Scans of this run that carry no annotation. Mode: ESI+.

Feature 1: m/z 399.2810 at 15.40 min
mz,intensity
138.9673,53
158.0946,61
183.0709,79
199.1673,50
201.1590,74
242.1868,61
264.1304,100
285.0876,47
341.0182,74
341.0333,97

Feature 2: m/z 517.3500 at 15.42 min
mz,intensity
141.9610,62
192.0289,60
221.0786,60
233.9852,100
266.1365,55
281.0571,95
430.3921,67
472.1631,50
476.2137,45

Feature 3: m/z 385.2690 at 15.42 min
mz,intensity
94.0476,100
140.9990,36
189.0956,46
210.1309,55
212.9705,32
223.0618,36
243.1649,84
259.1322,41
273.0714,39
356.1693,41

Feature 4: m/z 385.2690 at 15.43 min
mz,intensity
125.0186,49
130.0857,43
150.0710,49
173.0456,39
214.9740,39
237.1054,41
240.0279,49
256.8478,100
256.8983,43
325.1675,35
350.3922,90
385.2678,92

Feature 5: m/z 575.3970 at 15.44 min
mz,intensity
123.0453,67
123.9434,54
285.2381,50
287.1618,43
315.1420,39
337.1696,41
423.0030,43
558.2755,100

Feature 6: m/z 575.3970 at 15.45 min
mz,intensity
117.0913,54
147.0016,57
249.1551,54
277.1823,71
351.7769,100
479.3532,51

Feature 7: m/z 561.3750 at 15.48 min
mz,intensity
133.0930,75
176.0488,100
182.9916,92
255.9440,79
278.2112,96
291.8632,83
341.1134,96
414.6936,100

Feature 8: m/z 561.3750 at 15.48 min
mz,intensity
133.0889,100
134.9674,18
177.1134,28
183.2095,21
195.1312,26
273.1395,19
344.2336,20
363.3190,25
371.9523,27
414.9006,20
430.2328,20
430.2560,62
515.3139,18
561.3721,66

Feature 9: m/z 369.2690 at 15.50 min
mz,intensity
58.9963,33
93.0300,43
95.0509,38
121.1051,71
125.0187,57
152.0452,48
163.1060,34
175.0959,100
179.1064,33
180.1095,34
205.0514,33
207.1021,41
207.1143,64
243.0553,41
250.1813,34
287.1729,34
301.1712,72
309.1650,64

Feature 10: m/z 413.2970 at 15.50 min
mz,intensity
82.9412,49
169.0254,49
209.0178,44
223.0749,71
243.1405,100
256.2637,44
373.1627,44

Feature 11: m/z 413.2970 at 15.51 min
mz,intensity
82.9517,25
107.9689,22
186.1858,37
193.0859,28
203.0601,28
237.0095,23
279.0907,28
287.0958,22
296.1344,22
351.1605,23
413.2922,100

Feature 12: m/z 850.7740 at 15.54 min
mz,intensity
247.1336,8
305.1503,6
481.1122,5
513.4532,10
521.4426,11
550.8228,4
577.5038,5
725.9522,6
768.0300,4
815.6206,6
822.8857,5
823.5065,5
824.5831,4
849.0383,4
850.7839,100

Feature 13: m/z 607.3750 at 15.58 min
mz,intensity
158.9645,7
247.0944,5
320.0205,5
383.1408,7
439.2061,12
495.2452,14
495.2656,43
495.2832,19
496.2712,24
496.2919,7
544.4050,7
551.3336,100
552.3156,12
552.3406,54
562.3687,5
607.3721,18

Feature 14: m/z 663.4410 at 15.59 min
mz,intensity
313.1384,1
368.2792,1
389.2506,3
413.3363,2
432.8356,1
439.2015,3
495.2689,27
495.2961,3
495.8060,2
496.2687,6
551.3323,93
552.3334,24
607.3928,100
608.3630,1
608.4059,33
622.9399,1

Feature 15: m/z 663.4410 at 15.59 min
mz,intensity
184.9892,2
281.0661,1
290.9009,1
348.7714,1
383.1461,3
439.2044,5
439.2152,2
485.1116,2
495.2680,37
496.2666,3
496.2820,4
549.3776,1
551.3312,100
552.3364,28
607.3923,93
608.3963,27
619.1460,1
663.4484,27

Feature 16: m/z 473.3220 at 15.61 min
mz,intensity
189.0477,100
219.0202,72
238.0042,72
261.1462,84
382.0833,80
429.3273,72
446.2516,76

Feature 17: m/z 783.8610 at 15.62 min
mz,intensity
159.0359,5
327.1721,7
519.9860,9
527.4384,5
538.1985,7
598.0652,6
649.0831,14
657.3975,6
702.9531,6
731.2548,7
783.8644,100

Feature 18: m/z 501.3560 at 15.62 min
mz,intensity
96.0871,36
135.0818,36
187.0756,43
281.6989,36
284.1887,40
319.1474,80
379.7843,33
379.8004,42
501.3526,100

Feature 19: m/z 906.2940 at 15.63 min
mz,intensity
189.8279,20
221.0837,37
221.0922,22
222.0908,29
355.0712,100
369.1305,22
429.0966,97
430.0742,50
430.0890,48
430.1037,38
431.0845,21
522.2033,75
535.2562,20
577.1322,24
651.1749,19
675.3933,21
878.6243,19
897.5882,23

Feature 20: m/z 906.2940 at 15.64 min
mz,intensity
281.0440,12
281.0642,17
295.0994,22
355.0716,100
355.0846,49
356.0641,52
429.0906,62
430.0916,25
430.1051,27
431.0894,13
489.0491,16
503.1050,13
534.0624,21
703.5643,13
771.5381,16
822.4724,18
879.7689,15
889.8228,15

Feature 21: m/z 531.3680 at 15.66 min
mz,intensity
248.9808,100
323.1035,90

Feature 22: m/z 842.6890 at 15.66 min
mz,intensity
369.3623,4
593.4277,4
599.2067,4
757.4811,9
760.4362,7
825.8249,4
826.0602,4
829.5632,6
842.6845,100

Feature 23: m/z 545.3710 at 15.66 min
mz,intensity
117.0504,68
121.0972,36
126.9741,36
173.1283,36
184.0115,100
216.9252,43
239.2495,32
257.0487,55
265.1033,32
266.9263,34
335.8825,36
426.2858,45

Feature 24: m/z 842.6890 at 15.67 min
mz,intensity
125.1307,7
191.1091,11
202.0449,5
207.0666,8
243.9475,9
401.2363,5
461.1271,6
602.4550,5
701.3669,5
738.8167,7
748.1129,7
758.9384,9
788.5272,9
842.6868,100

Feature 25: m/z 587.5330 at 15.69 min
mz,intensity
133.0851,40
249.1099,44
261.1087,40
282.2219,40
303.1645,40
323.8603,50
327.1340,50
343.2574,69
357.0764,50
360.9846,100
418.1589,42
505.3289,44
569.5537,58
577.4521,50

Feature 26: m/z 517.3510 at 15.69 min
mz,intensity
151.0954,100
238.9462,80
245.1083,80
355.2420,72
409.8700,80
463.2656,72
472.3458,100

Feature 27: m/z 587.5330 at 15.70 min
mz,intensity
150.9877,79
241.9724,55
261.1178,73
292.1179,55
361.0901,58
397.8510,100
541.5166,64

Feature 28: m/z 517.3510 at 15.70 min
mz,intensity
151.0930,11
205.0760,11
301.1392,13
348.0331,11
478.3085,10
517.3538,100

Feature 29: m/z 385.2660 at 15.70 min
mz,intensity
189.0625,100
192.9452,45
212.0926,40
215.1201,51
245.1011,47
257.1040,40
273.1463,45

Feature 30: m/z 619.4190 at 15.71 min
mz,intensity
89.0654,13
239.1501,21
257.0259,9
281.0440,9
349.1345,9
364.8422,9
466.2179,8
619.4248,100

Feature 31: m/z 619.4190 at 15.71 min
mz,intensity
233.0653,100
239.1535,59
309.1471,74
317.0445,46
421.9803,43
556.2960,59
573.2559,61

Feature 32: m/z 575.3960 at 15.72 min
mz,intensity
60.0847,100
81.0647,29
217.0419,38
217.0787,38
263.0713,32
285.1083,29
314.0728,65
345.2326,32
349.1957,43
508.2476,29
557.1825,52

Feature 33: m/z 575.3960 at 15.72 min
mz,intensity
67.0553,13
161.0108,12
229.0548,19
388.2367,13
490.2519,11
558.5333,12
575.4028,100

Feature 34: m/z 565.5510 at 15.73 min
mz,intensity
107.9511,6
281.2842,8
281.3028,21
282.2799,100
288.7486,8
299.3129,68
300.3109,10
309.3333,35
310.2841,6
310.3093,55
310.3320,8
310.3476,8
311.3138,14
327.3451,64
349.0693,11
362.9372,6
384.2048,12
440.9559,7

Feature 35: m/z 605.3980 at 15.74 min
mz,intensity
239.1567,29
285.1160,74
390.2623,29
481.7928,100
514.2253,32

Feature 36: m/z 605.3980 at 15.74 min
mz,intensity
150.0612,46
231.0962,53
290.9300,63
345.0421,63
348.9166,44
437.2373,42
559.5316,100

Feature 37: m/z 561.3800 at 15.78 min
mz,intensity
107.9689,28
203.1049,28
221.0466,37
272.1283,40
290.9590,78
439.8139,100
526.2840,30

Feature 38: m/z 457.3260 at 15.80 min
mz,intensity
64.9777,64
107.9668,68
113.0600,100
261.1220,68
321.1220,75
399.3100,75
430.1572,68

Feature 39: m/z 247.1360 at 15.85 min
mz,intensity
66.0346,4
83.0677,2
107.0581,7
107.0635,5
124.0819,26
124.0877,100
124.0946,46
125.0830,4
125.0909,7
131.0532,3
133.0797,2
148.0825,2
148.0921,12
165.1225,7
171.0451,2
201.0492,2
205.1072,2

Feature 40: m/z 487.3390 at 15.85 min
mz,intensity
205.0882,43
227.0690,51
260.9293,38
303.2151,43
303.2472,100
375.2342,43
398.1189,64
447.2740,38
471.1503,60

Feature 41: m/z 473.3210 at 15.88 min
mz,intensity
184.9775,81
240.9991,54
251.1031,51
259.2008,54
269.0540,68
287.1059,76
365.9911,65
376.0448,100
414.9092,54
446.2478,54
447.2698,100

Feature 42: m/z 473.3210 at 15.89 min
mz,intensity
249.1951,100
343.1811,79
446.2510,83

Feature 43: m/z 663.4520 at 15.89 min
mz,intensity
163.1173,43
183.2133,24
250.0743,20
341.0164,23
369.2260,33
395.2631,26
412.9421,20
435.0555,26
439.1902,28
473.9768,40
513.0311,90
539.4404,23
551.3173,25
551.3564,28
603.4227,30
607.3968,100
608.3954,61
608.4125,45

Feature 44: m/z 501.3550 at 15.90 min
mz,intensity
223.1017,63
277.1620,96
295.1814,100
308.1508,39
380.1992,37
442.2632,45
455.3112,49
492.8035,49

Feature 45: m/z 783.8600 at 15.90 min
mz,intensity
175.0404,39
184.0786,100
188.9302,32
272.1733,31
389.2110,60
391.1454,37
560.5834,31
599.7676,79
656.6348,45
684.4819,44
743.4737,29

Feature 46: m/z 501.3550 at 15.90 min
mz,intensity
133.0639,57
149.0928,65
153.0556,49
189.0489,57
209.0318,73
295.1710,100
423.9903,68

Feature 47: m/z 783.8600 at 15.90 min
mz,intensity
124.0876,20
205.0827,16
320.0543,31
401.1315,93
452.1747,19
496.3385,19
536.3489,17
563.0563,17
680.9067,20
689.4549,36
721.4606,19
737.2902,18
783.8614,100

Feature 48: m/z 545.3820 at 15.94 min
mz,intensity
85.0643,85
218.9805,100
238.9416,67
373.2016,74
376.0655,78
422.8990,74
473.3078,74
500.2713,74
527.4027,70

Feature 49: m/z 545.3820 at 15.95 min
mz,intensity
117.0840,77
234.0526,100
244.1022,90
252.9686,60
287.1214,70
301.1444,63
391.3242,67
461.3087,83
472.2986,77
501.3017,80
535.3749,80

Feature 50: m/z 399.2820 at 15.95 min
mz,intensity
101.0940,45
161.0177,58
165.0885,50
192.1059,60
209.0814,50
216.8121,60
229.1486,95
239.1766,100
271.1718,65
358.1497,55
372.1649,60
392.7873,53

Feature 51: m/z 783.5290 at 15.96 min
mz,intensity
233.1794,7
295.2560,7
350.2014,6
444.1107,6
448.9597,10
528.9746,6
699.4502,7
737.4202,6
743.4869,7
762.8015,14
783.5397,100

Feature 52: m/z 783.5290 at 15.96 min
mz,intensity
166.9195,69
236.1060,100
325.0778,54
352.2228,51
402.1730,46
438.2791,67
454.9781,64
702.9344,72
742.4784,64
746.7597,49
768.7410,54
775.8494,62

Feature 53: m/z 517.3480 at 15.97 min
mz,intensity
89.0593,66
151.0994,33
175.0363,47
189.0587,34
207.0365,83
245.1122,52
263.0908,100
281.0739,31
290.2957,38
347.1615,38
472.0834,48

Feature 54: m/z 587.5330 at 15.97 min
mz,intensity
133.0852,32
231.1085,100
250.9016,32
301.0769,32
303.1009,35
315.1518,29
316.1606,35
333.1602,32
341.0891,32
533.2717,29

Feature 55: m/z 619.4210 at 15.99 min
mz,intensity
107.9647,72
133.0828,66
141.1656,66
399.0487,100
437.2680,86
498.9488,62
561.3990,62

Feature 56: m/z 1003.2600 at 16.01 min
mz,intensity
294.9455,8
370.1191,6
373.1064,10
448.1134,7
458.9106,6
629.4627,6
668.8538,6
709.4513,10
710.1547,10
719.9435,11
733.2148,6
897.1047,10
918.9185,6
1003.2703,100

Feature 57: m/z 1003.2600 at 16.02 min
mz,intensity
191.0238,2
224.0469,3
247.9763,3
545.2798,2
624.0280,4
707.8860,8
714.5464,3
796.0016,3
829.8875,3
899.5421,4
919.1227,2
940.7477,2
1000.9612,3
1003.2503,100

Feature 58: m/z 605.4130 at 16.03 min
mz,intensity
238.1522,71
306.9569,82
377.1248,100
435.0760,71

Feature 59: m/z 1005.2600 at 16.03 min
mz,intensity
113.0601,4
449.2861,4
535.8785,3
629.5104,3
648.3137,4
705.4801,3
737.5256,5
759.4207,3
784.9503,3
874.7541,3
923.0026,4
987.1184,3
1005.2542,100

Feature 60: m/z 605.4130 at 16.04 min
mz,intensity
219.0323,91
327.9555,53
431.2809,76
437.2177,79
437.2393,100
438.2376,79
453.0271,53
551.1634,74

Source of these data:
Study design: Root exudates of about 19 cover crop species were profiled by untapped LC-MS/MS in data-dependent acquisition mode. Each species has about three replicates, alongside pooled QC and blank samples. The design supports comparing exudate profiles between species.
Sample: run type: blank
Dataset: CoverCrop RootExudates LCMS/MS DDA
Keywords: cover crops
